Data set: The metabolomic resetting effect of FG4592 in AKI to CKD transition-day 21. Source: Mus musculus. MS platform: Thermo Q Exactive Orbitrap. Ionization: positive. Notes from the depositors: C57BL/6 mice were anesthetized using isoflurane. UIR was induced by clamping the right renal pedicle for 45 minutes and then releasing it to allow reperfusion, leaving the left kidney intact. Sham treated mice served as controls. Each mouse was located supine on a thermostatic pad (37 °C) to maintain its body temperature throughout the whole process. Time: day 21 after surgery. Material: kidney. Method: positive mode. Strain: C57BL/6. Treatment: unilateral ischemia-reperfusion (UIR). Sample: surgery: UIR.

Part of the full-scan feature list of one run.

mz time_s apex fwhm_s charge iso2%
302.3 750 1.3e6 7 - -
156.1 750 1.2e6 10 - -
309.1 750 1.2e6 6 - -
127.0 750 9.7e5 119 - -
323.1 750 8.4e5 6 - -
200.2 750 6.6e5 6 - -
129.1 750 6.2e5 7 - -
350.1 750 5.5e5 6 - -
88.1 750 4.9e5 6 - -
507.2 750 4.1e5 10 - -
287.1 750 3.2e5 6 - -
116.1 751 2.6e6 13 - -
101.1 751 1.5e6 19 - -
291.3 751 8.6e5 6 - -
151.1 751 6.9e5 33 - -
187.1 751 3.4e5 10 - -
144.0 751 3.2e5 10 - -
186.1 751 3.2e5 9 - -
313.2 752 4.1e6 7 1 -
583.3 752 1.3e6 42 - -
90.1 752 1.2e6 92 - -
200.2 752 6.7e5 9 - -
277.2 752 5.2e5 15 - -
110.5 752 5.1e5 9 - -
146.1 752 5.0e5 33 - -
482.3 752 4.8e5 9 - -
337.2 752 4.0e5 6 - -
258.2 752 3.1e5 7 - -
348.3 752 2.5e5 13 - -
132.1 754 2.5e6 6 - -
164.1 754 1.9e6 7 - -
135.1 754 1.3e6 7 - -
601.3 754 1.3e6 76 1 -
123.1 754 9.3e5 15 - -
284.3 754 7.1e5 15 - -
462.3 754 5.4e5 6 - -
283.1 754 4.6e5 12 - -
196.0 754 4.3e5 6 - -
185.1 754 3.3e5 90 - -
94.0 754 3.3e5 34 - -
282.3 754 2.3e5 16 - -
337.2 754 2.1e5 12 - -
112.0 755 4.3e6 16 - -
583.5 755 3.9e6 6 1 -
155.0 755 3.2e6 33 1 -
250.2 755 3.1e6 7 - -
137.0 755 1.8e6 15 - -
158.2 755 1.1e6 7 - -
120.1 755 1.1e6 15 - -
546.3 755 8.7e5 10 1 -
527.3 755 8.6e5 12 - -
582.5 755 8.1e5 10 - -
126.1 755 5.7e5 28 - -
150.1 755 5.5e5 10 - -
112.5 755 4.6e5 9 - -
270.3 755 4.0e5 6 - -
90.1 755 3.7e5 76 - -
237.2 755 3.7e5 13 - -
310.3 757 2.4e6 4 1 -
136.1 757 9.8e5 12 - -
132.0 757 7.1e5 6 - -
781.6 757 6.3e5 21 - -
199.2 757 6.0e5 22 - -
229.2 757 6.0e5 9 - -
387.3 757 5.9e5 9 - -
86.1 757 4.9e5 109 - -
109.0 757 4.7e5 10 - -
129.1 757 4.3e5 16 - -
98.1 757 4.0e5 21 - -
339.2 758 4.2e6 6 - -
205.1 758 2.1e6 75 - -
193.2 758 1.5e6 7 - -
142.0 758 1.4e6 10 - -
175.1 758 1.4e6 7 1 -
211.2 758 1.3e6 7 - -
258.3 758 1.2e6 7 - -
92.7 758 5.6e5 6 - -
141.1 758 5.3e5 15 - -
121.0 758 4.4e5 73 - -
191.1 758 4.3e5 108 - -
107.1 758 4.2e5 18 - -
242.3 758 3.9e5 6 - -
169.1 758 2.3e5 43 - -
118.1 760 3.4e6 10 1 -
166.1 760 1.5e6 22 1 -
192.1 760 1.2e6 6 - -
128.1 760 8.8e5 28 - -
199.2 760 5.4e5 72 - -
152.1 760 2.4e5 9 - -
332.3 761 4.1e6 5 - -
601.4 761 3.9e6 6 1 -
452.3 761 3.8e6 6 1 -
116.1 761 2.5e6 22 1 -
405.3 761 2.5e6 6 1 -
253.2 761 2.4e6 6 1 27
791.4 761 2.0e6 6 1 -
111.0 761 1.4e6 6 - -
989.4 761 1.2e6 6 - -
653.3 761 1.2e6 6 - -
887.4 761 1.1e6 6 - -
329.2 761 8.5e5 6 - -
525.4 761 7.7e5 37 - -
482.4 761 7.7e5 13 1 -
338.3 761 6.9e5 22 - -
813.6 761 6.8e5 13 1 -
114.1 761 5.7e5 28 - -
323.1 761 5.7e5 5 - -
151.1 761 5.6e5 7 - -
573.4 761 4.9e5 8 1 -
141.0 761 4.7e5 6 - -
327.2 761 4.5e5 6 - -
193.0 761 4.1e5 90 - -
260.2 761 3.9e5 6 - -
129.1 761 3.3e5 18 - -
221.1 761 3.1e5 15 - -
157.1 761 2.4e5 11 - -
697.5 761 2.3e5 18 - -
165.1 761 2.3e5 22 - -
309.2 761 2.2e5 9 - -
118.1 763 3.5e6 25 1 -
302.3 763 1.0e6 12 - -
223.1 763 5.2e5 6 - -
195.1 763 4.3e5 7 - -
331.3 763 3.5e5 21 - -
146.1 763 3.3e5 45 - -
278.2 764 2.3e6 6 - -
113.0 764 1.8e6 14 - -
296.2 764 1.7e6 7 - -
295.2 764 1.5e6 9 - -
181.1 764 1.1e6 6 - -
269.2 764 8.3e5 12 - -
163.0 764 5.0e5 11 - -
153.1 764 4.3e5 12 - -
194.1 764 4.1e5 18 - -
184.1 764 3.8e5 7 - -
237.2 764 2.4e5 19 - -
258.3 766 3.0e6 6 1 -
272.3 766 1.0e6 6 - -
317.2 766 9.9e5 9 - -
760.5 766 3.1e5 13 - -
180.1 766 2.4e5 12 - -
465.3 766 2.4e5 11 - -
330.3 767 1.1e6 7 - -
109.1 767 1.1e6 4 - -
297.2 767 1.1e6 9 - -
132.0 767 6.4e5 12 - -
302.3 767 4.6e5 11 - -
209.1 767 3.3e5 7 - -
160.1 767 2.2e5 11 - -
526.3 769 3.3e6 12 1 -
665.3 769 3.0e6 6 1 -
811.4 769 2.9e6 6 1 -
731.4 769 1.9e6 6 1 -
127.1 769 1.7e6 6 - -
137.1 769 1.7e6 6 1 13
453.3 769 1.6e6 6 1 -
166.1 769 1.5e6 24 1 -
435.3 769 1.2e6 6 - -
407.3 769 9.0e5 6 1 -
389.3 769 8.7e5 6 - -
391.3 769 7.6e5 12 - -
158.1 769 5.3e5 37 - -
374.3 769 4.4e5 6 - -
358.3 769 2.6e5 6 - -
249.1 769 2.2e5 18 - -
152.1 769 2.2e5 18 - -
522.4 770 2.3e6 12 1 -
171.1 770 1.7e6 16 - -
156.1 770 1.6e6 19 - -
228.2 770 1.5e6 10 - -
136.1 770 1.1e6 18 1 14
223.1 770 5.2e5 8 - -
326.2 770 5.1e5 8 - -
370.3 770 3.8e5 8 - -
154.0 770 2.7e5 99 - -
187.1 770 2.6e5 28 - -
544.3 770 2.2e5 5 - -
526.3 772 3.2e6 6 1 -
518.3 772 3.1e6 12 1 -
120.1 772 1.1e6 10 1 -
464.3 772 7.4e5 13 - -
110.5 772 5.6e5 24 - -
317.7 772 5.5e5 19 - -
313.3 772 4.9e5 19 - -
129.1 772 4.0e5 28 - -
140.1 772 3.9e5 13 - -
440.3 772 2.3e5 18 - -
296.6 772 2.2e5 7 - -
506.4 772 2.1e5 15 - -
100.1 772 2.1e5 18 - -
170.1 772 2.0e5 46 - -
286.3 773 4.4e6 6 - -
526.3 773 4.1e6 4 1 -
113.0 773 1.7e6 6 - -
330.3 773 1.6e6 12 1 -
583.3 773 1.1e6 21 - -
104.1 773 1.1e6 34 - -
196.0 773 8.6e5 50 - -
199.2 773 8.0e5 15 - -
270.3 773 6.8e5 4 - -
